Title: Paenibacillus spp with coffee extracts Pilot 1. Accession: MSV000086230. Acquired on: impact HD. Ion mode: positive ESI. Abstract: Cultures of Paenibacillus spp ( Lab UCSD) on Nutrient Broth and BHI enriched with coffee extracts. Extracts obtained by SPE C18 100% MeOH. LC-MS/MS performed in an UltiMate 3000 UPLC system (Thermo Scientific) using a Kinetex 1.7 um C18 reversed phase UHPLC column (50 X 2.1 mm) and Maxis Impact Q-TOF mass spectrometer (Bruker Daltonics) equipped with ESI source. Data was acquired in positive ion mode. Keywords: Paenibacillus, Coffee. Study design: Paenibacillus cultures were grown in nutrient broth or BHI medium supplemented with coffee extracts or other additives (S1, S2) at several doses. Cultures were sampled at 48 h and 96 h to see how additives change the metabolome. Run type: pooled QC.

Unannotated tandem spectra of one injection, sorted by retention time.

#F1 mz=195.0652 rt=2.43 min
{"data": {"69.0041": 3,"70.0254": 5,"70.9188": 3,"72.8975": 4,"83.0232": 9,"98.0255": 5,"109.0062": 5,"110.0383": 28,"123.0118": 16,"132.9285": 13,"138.0373": 100,"139.0415": 3,"142.9251": 2,"150.9414": 8,"154.0456": 6,"195.0650": 27}}

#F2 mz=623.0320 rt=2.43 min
{"data": {"269.9213": 5,"289.9280": 7,"290.9123": 4,"291.9254": 5,"331.9409": 13,"351.9493": 8,"353.9452": 6,"393.9617": 24,"413.9692": 16,"415.9651": 13,"455.9810": 20,"457.9768": 7,"475.9887": 24,"477.9849": 39,"540.0031": 100,"541.0074": 9,"558.0147": 32,"623.0308": 79}}

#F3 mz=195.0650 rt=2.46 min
{"data": {"69.0044": 2,"70.0250": 5,"70.9177": 2,"72.8976": 3,"83.0231": 11,"98.0247": 3,"109.0064": 6,"110.0384": 30,"123.0122": 16,"124.0816": 3,"132.9281": 13,"138.0372": 100,"139.0409": 4,"142.9248": 3,"150.9415": 11,"154.0465": 4,"195.0648": 29}}

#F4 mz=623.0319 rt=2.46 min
{"data": {"125.9606": 5,"269.9198": 5,"289.9280": 7,"290.9126": 5,"291.9237": 5,"331.9420": 15,"351.9491": 10,"393.9626": 23,"413.9702": 15,"415.9652": 14,"455.9818": 20,"457.9766": 6,"475.9892": 25,"477.9846": 39,"540.0035": 100,"541.0059": 9,"558.0154": 34,"623.0312": 79}}

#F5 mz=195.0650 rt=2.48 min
{"data": {"69.0048": 2,"70.0251": 3,"70.9178": 2,"72.8978": 4,"83.0228": 8,"90.9112": 2,"98.0257": 4,"109.0061": 5,"110.0383": 28,"123.0117": 20,"132.9283": 11,"138.0368": 100,"139.0397": 5,"142.9245": 2,"150.9406": 9,"154.0475": 6,"195.0645": 25}}

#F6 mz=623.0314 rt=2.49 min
{"data": {"269.9200": 6,"289.9280": 7,"290.9136": 5,"291.9232": 5,"331.9417": 14,"351.9493": 10,"353.9455": 5,"393.9618": 28,"413.9690": 16,"415.9649": 14,"455.9808": 21,"457.9761": 6,"475.9885": 24,"477.9838": 39,"540.0033": 100,"541.0049": 10,"558.0147": 32,"623.0312": 82}}

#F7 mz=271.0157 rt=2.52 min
{"data": {"64.9982": 5,"80.0109": 3,"92.0135": 52,"93.0163": 3,"108.0110": 100,"109.0144": 6,"110.0273": 6,"115.9955": 13,"155.9841": 64,"156.9878": 4,"157.9802": 3}}

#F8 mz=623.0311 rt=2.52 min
{"data": {"289.9288": 7,"290.9131": 5,"329.9452": 5,"331.9419": 14,"351.9492": 9,"353.9450": 5,"393.9615": 27,"395.9573": 5,"413.9680": 15,"415.9646": 14,"455.9828": 21,"457.9763": 7,"475.9888": 21,"477.9841": 40,"540.0033": 100,"541.0044": 7,"558.0146": 31,"623.0316": 79}}

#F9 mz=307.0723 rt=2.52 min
{"data": {"92.9979": 16,"95.0255": 10,"96.0335": 17,"108.0115": 21,"110.0367": 8,"120.0128": 52,"122.0400": 13,"123.0474": 50,"124.0556": 100,"125.0576": 8,"136.0096": 18,"148.0225": 30,"183.9821": 30,"186.0092": 29,"204.0220": 61,"213.0910": 22,"241.0901": 52,"307.0714": 40}}

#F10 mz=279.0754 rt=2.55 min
{"data": {"92.0134": 26,"93.0187": 3,"95.0251": 5,"107.0269": 3,"108.0111": 59,"109.0144": 4,"110.0285": 3,"122.0400": 9,"123.0477": 3,"124.0559": 100,"125.0412": 4,"125.0586": 7,"155.9841": 39,"186.0096": 29,"204.0216": 49,"205.0241": 4,"213.0925": 21,"279.0749": 8}}

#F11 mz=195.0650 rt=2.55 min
{"data": {"70.9187": 3,"72.8982": 3,"83.0225": 7,"98.0248": 3,"108.0101": 3,"109.0076": 3,"110.0379": 29,"114.9147": 3,"123.0117": 19,"124.0817": 2,"132.9285": 13,"138.0371": 100,"139.0415": 5,"142.9244": 3,"150.9409": 11,"154.0476": 6,"171.9600": 2,"195.0644": 31}}

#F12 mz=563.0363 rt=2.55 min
{"data": {"108.0110": 8,"110.0386": 6,"155.9842": 28,"156.0500": 5,"204.0213": 5,"217.0991": 5,"271.0150": 13,"279.0743": 21,"292.9992": 100,"294.0005": 14,"294.9937": 13,"308.9655": 9,"311.0091": 6,"326.9776": 12,"344.9894": 23,"362.9992": 35,"364.0042": 6,"364.9962": 5}}

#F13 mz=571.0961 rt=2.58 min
{"data": {"110.0378": 3,"155.9839": 4,"183.1255": 4,"186.0085": 3,"204.0222": 6,"211.1233": 3,"223.1357": 4,"226.0058": 3,"279.0750": 16,"280.0796": 3,"292.9997": 12,"294.0034": 2,"301.0586": 100,"302.0616": 18,"303.0569": 5,"344.9897": 4,"362.9988": 5,"371.0602": 3}}

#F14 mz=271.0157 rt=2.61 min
{"data": {"64.9983": 6,"80.0115": 3,"92.0137": 51,"93.0173": 3,"108.0111": 100,"109.0144": 6,"110.0266": 6,"115.9956": 12,"155.9845": 52,"156.9873": 3,"157.9808": 2}}

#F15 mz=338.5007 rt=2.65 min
{"data": {"70.0249": 27,"84.0440": 18,"110.0381": 100,"111.0407": 8,"120.0491": 20,"129.0713": 31,"130.0560": 20,"147.0849": 24,"155.0654": 9,"168.0869": 8,"217.1122": 13,"226.1346": 10,"229.1342": 10,"231.1039": 8,"244.1467": 47,"249.1178": 8,"266.1457": 12,"313.1741": 6}}

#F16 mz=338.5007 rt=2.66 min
{"data": {"70.0255": 28,"84.0436": 22,"110.0382": 100,"111.0415": 7,"120.0494": 13,"129.0718": 25,"130.0564": 20,"147.0850": 29,"155.0658": 10,"217.1125": 21,"226.1352": 8,"229.1348": 10,"240.1116": 9,"244.1472": 39,"245.1488": 7,"248.1314": 8,"249.1161": 7,"266.1440": 13}}

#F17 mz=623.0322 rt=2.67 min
{"data": {"289.9275": 5,"290.9120": 4,"331.9421": 12,"333.9372": 5,"351.9490": 10,"353.9444": 6,"393.9615": 24,"395.9578": 5,"413.9695": 17,"415.9642": 14,"455.9812": 18,"457.9775": 6,"475.9889": 23,"477.9836": 38,"540.0033": 100,"541.0051": 8,"558.0142": 33,"623.0314": 82}}

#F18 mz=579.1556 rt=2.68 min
{"data": {"70.0244": 8,"110.0381": 45,"116.0379": 17,"138.0378": 8,"178.1092": 20,"183.1250": 70,"184.1277": 8,"211.1228": 65,"212.1264": 14,"223.1354": 100,"224.1396": 16,"229.1362": 12,"251.1319": 70,"252.1345": 12,"301.0591": 9,"326.1948": 23,"461.2805": 6,"576.3463": 10}}

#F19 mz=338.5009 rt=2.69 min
{"data": {"70.0250": 32,"84.0434": 24,"110.0381": 100,"111.0412": 7,"120.0493": 17,"129.0719": 23,"130.0564": 18,"139.0933": 8,"147.0850": 28,"155.0646": 7,"217.1121": 14,"226.1348": 6,"229.1354": 5,"240.1111": 8,"244.1472": 45,"248.1310": 8,"266.1450": 11,"313.1730": 10}}

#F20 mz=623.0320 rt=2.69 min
{"data": {"269.9209": 5,"289.9279": 7,"291.9245": 5,"331.9409": 13,"351.9490": 9,"353.9441": 5,"373.9550": 5,"393.9616": 25,"413.9689": 15,"415.9650": 16,"455.9809": 20,"457.9759": 7,"475.9882": 23,"477.9841": 40,"540.0034": 100,"541.0038": 8,"558.0135": 34,"623.0316": 78}}

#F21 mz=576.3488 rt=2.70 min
{"data": {"70.0252": 9,"110.0382": 46,"116.0378": 12,"138.0380": 9,"178.1089": 22,"183.1253": 66,"184.1292": 9,"206.1071": 7,"211.1225": 71,"212.1274": 10,"223.1352": 100,"224.1382": 14,"229.1349": 11,"251.1317": 73,"252.1356": 12,"326.1947": 24,"461.2814": 11,"576.3507": 6}}

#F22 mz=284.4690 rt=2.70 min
{"data": {"70.0253": 11,"110.0380": 100,"112.0542": 6,"152.0425": 6,"156.0495": 40,"162.0767": 9,"169.0753": 6,"178.1086": 6,"185.0785": 9,"207.1009": 9,"211.0970": 42,"212.1011": 6,"217.0874": 7,"223.1364": 6,"228.1244": 12,"231.1056": 6,"235.0991": 25,"253.1106": 8}}

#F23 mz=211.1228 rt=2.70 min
{"data": {"70.0252": 43,"83.0220": 15,"86.0594": 13,"93.0092": 23,"95.0257": 9,"98.0246": 24,"110.0383": 100,"111.0443": 8,"132.9292": 11,"138.0978": 36,"142.9263": 9,"150.9413": 32,"153.0417": 8,"154.0464": 43,"156.0495": 13,"162.0755": 9,"183.1244": 19,"211.1227": 33}}

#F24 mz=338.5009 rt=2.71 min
{"data": {"70.0254": 29,"84.0433": 21,"93.0090": 7,"110.0383": 100,"111.0411": 8,"120.0504": 17,"129.0719": 32,"130.0563": 19,"147.0846": 24,"155.0647": 7,"217.1127": 14,"226.1082": 9,"226.1356": 13,"244.1466": 40,"248.1326": 7,"266.1435": 11,"313.1752": 10,"320.1351": 7}}

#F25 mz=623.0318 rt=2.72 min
{"data": {"269.9200": 6,"289.9284": 8,"291.9236": 5,"329.9456": 5,"331.9419": 13,"351.9497": 9,"353.9449": 5,"393.9619": 23,"413.9683": 15,"415.9651": 16,"455.9807": 21,"457.9787": 6,"475.9885": 22,"477.9842": 42,"540.0032": 100,"541.0049": 9,"558.0146": 34,"623.0314": 79}}

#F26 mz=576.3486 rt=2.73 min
{"data": {"110.0383": 38,"116.0384": 15,"138.0374": 6,"178.1092": 26,"183.1250": 70,"184.1288": 9,"206.1065": 5,"211.1229": 65,"212.1251": 11,"223.1352": 100,"224.1371": 16,"229.1347": 10,"251.1325": 71,"252.1347": 13,"326.1940": 27,"327.1978": 6,"461.2797": 10,"576.3481": 8}}

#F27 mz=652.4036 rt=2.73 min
{"data": {"70.0254": 3,"130.0196": 2,"147.0485": 12,"169.1080": 16,"170.1116": 2,"185.1412": 7,"197.1058": 10,"213.1389": 12,"227.0830": 5,"244.1109": 100,"245.1140": 12,"310.1992": 13,"311.2022": 3,"409.2718": 3,"440.2429": 9,"441.2463": 2}}

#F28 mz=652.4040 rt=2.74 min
{"data": {"70.0252": 4,"130.0195": 2,"147.0484": 13,"169.1080": 19,"185.1411": 9,"197.1060": 10,"213.1385": 14,"227.0827": 5,"244.1109": 100,"245.1139": 14,"310.1986": 12,"311.2019": 3,"381.2770": 2,"409.2730": 3,"440.2430": 9,"441.2462": 3}}

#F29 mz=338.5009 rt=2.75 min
{"data": {"70.0252": 26,"84.0439": 19,"110.0383": 100,"120.0494": 17,"129.0716": 30,"130.0568": 18,"147.0849": 27,"155.0656": 9,"156.0494": 7,"168.0868": 7,"217.1114": 13,"226.1081": 10,"226.1345": 10,"231.1024": 10,"244.1468": 43,"245.1478": 7,"248.1313": 7,"266.1446": 11}}

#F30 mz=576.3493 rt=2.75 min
{"data": {"110.0380": 42,"116.0392": 15,"138.0376": 7,"178.1093": 24,"183.1255": 71,"184.1285": 11,"206.1071": 7,"211.1230": 77,"212.1252": 11,"223.1352": 100,"224.1380": 17,"229.1341": 13,"251.1324": 78,"252.1355": 15,"326.1943": 32,"327.1974": 9,"461.2801": 10,"576.3479": 10}}
